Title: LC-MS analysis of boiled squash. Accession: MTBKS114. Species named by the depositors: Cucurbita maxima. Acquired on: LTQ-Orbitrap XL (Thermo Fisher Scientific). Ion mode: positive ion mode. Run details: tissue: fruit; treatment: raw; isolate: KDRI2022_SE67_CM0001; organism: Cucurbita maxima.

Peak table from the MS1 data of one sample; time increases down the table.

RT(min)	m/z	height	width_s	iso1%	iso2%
18.37	147.044	8.4e4	9	-	-
18.40	344.134	2.5e5	9	14	-
18.40	217.155	8.6e4	9	-	-
18.40	262.118	8.2e4	7	-	-
18.43	235.174	1.6e5	25	-	-
18.43	365.196	1.1e5	7	-	-
18.43	562.286	1.0e5	9	-	-
18.46	211.133	1.1e5	7	-	-
18.46	408.223	8.0e4	14	22	-
18.49	222.076	2.2e5	8	9	-
18.49	584.255	8.4e4	10	30	-
18.49	401.155	7.9e4	8	-	-
18.49	448.181	7.7e4	8	-	-
18.49	461.181	7.3e4	9	-	-
18.51	269.102	1.5e5	8	-	-
18.51	408.180	7.2e4	8	-	-
18.57	822.339	5.9e5	6	40	12
18.57	425.142	4.4e5	10	18	-
18.57	1011.491	2.7e5	10	100	-
18.57	1011.434	2.6e5	10	51	19
18.57	427.118	2.2e5	10	20	-
18.57	355.171	2.2e5	8	13	-
18.57	403.160	2.2e5	10	20	-
18.57	259.081	1.7e5	8	-	-
18.57	386.238	1.4e5	8	18	-
18.57	221.057	1.4e5	8	21	-
18.57	441.116	1.3e5	10	22	-
18.57	462.197	1.3e5	6	21	-
18.57	827.295	1.3e5	6	36	-
18.57	805.313	1.1e5	6	-	-
18.57	229.043	9.3e4	10	20	-
18.57	176.092	9.2e4	8	-	-
18.57	271.117	9.1e4	8	-	-
18.57	496.204	7.8e4	8	-	-
18.57	130.086	7.1e4	112	-	-
18.57	447.124	7.0e4	10	-	-
18.57	464.212	7.0e4	10	-	-
18.59	401.180	6.4e5	8	23	-
18.59	239.128	3.5e5	8	10	-
18.59	820.360	8.8e4	6	-	-
18.62	564.301	1.8e5	8	27	-
18.62	547.275	1.6e5	7	28	-
18.62	367.211	1.3e5	8	16	-
18.62	446.238	9.5e4	8	22	-
18.65	538.231	8.4e4	7	-	-
18.68	400.218	4.9e5	8	17	-
18.68	461.180	1.8e5	8	26	-
18.68	396.186	1.5e5	8	-	-
18.68	758.359	1.1e5	7	45	-
18.68	217.107	1.1e5	8	-	-
18.68	428.249	9.7e4	8	15	-
18.68	496.218	8.9e4	8	-	-
18.68	199.096	7.0e4	8	-	-
18.70	133.065	3.1e5	5	-	-
18.70	376.179	1.9e5	8	-	-
18.70	485.259	8.0e4	7	-	-
18.73	384.186	2.7e5	7	17	-
18.73	349.149	2.5e5	9	15	-
18.73	217.097	2.2e5	8	12	-
18.73	188.071	1.2e5	8	-	-
18.76	441.233	4.7e5	8	18	-
18.76	458.259	1.0e5	7	-	-
18.76	316.212	7.6e4	8	-	-
18.79	854.402	1.9e5	8	37	-
18.79	134.068	1.6e5	10	-	-
18.79	217.155	9.7e4	8	-	-
18.79	330.155	8.0e4	7	-	-
18.79	596.328	7.0e4	7	-	-
18.79	337.086	7.0e4	10	-	-
18.81	762.275	5.1e5	7	33	7
18.81	675.322	2.6e5	7	34	-
18.81	657.312	1.5e5	7	36	-
18.84	834.376	1.7e5	8	40	-
18.84	343.175	1.2e5	10	16	-
18.87	691.317	5.0e5	7	33	6
18.87	412.217	2.0e5	7	14	-
18.87	708.344	1.8e5	7	33	-
18.87	235.175	1.8e5	59	-	-
18.87	486.215	7.8e4	17	29	-
18.87	785.371	7.8e4	9	-	-
18.90	471.186	4.1e5	9	24	-
18.90	130.159	3.9e5	12	7	-
18.90	489.196	3.8e5	9	19	-
18.90	506.223	3.3e5	9	22	-
18.90	645.272	1.2e5	65	-	-
18.90	223.133	1.1e5	10	-	-
18.90	295.102	9.6e4	10	-	-
18.90	534.254	8.3e4	9	18	-
18.90	511.178	7.5e4	9	-	-
18.93	400.217	3.9e5	9	18	-
18.93	367.211	1.7e5	9	-	-
18.93	303.195	9.4e4	9	-	-
18.93	461.180	7.1e4	9	-	-
18.96	546.291	3.9e5	9	25	-
18.99	349.201	3.0e5	12	21	-
18.99	114.091	1.7e5	9	-	-
18.99	448.181	1.1e5	9	-	-
18.99	320.124	1.1e5	10	19	-
19.02	416.285	2.1e5	9	18	-
19.02	235.175	1.9e5	49	-	-
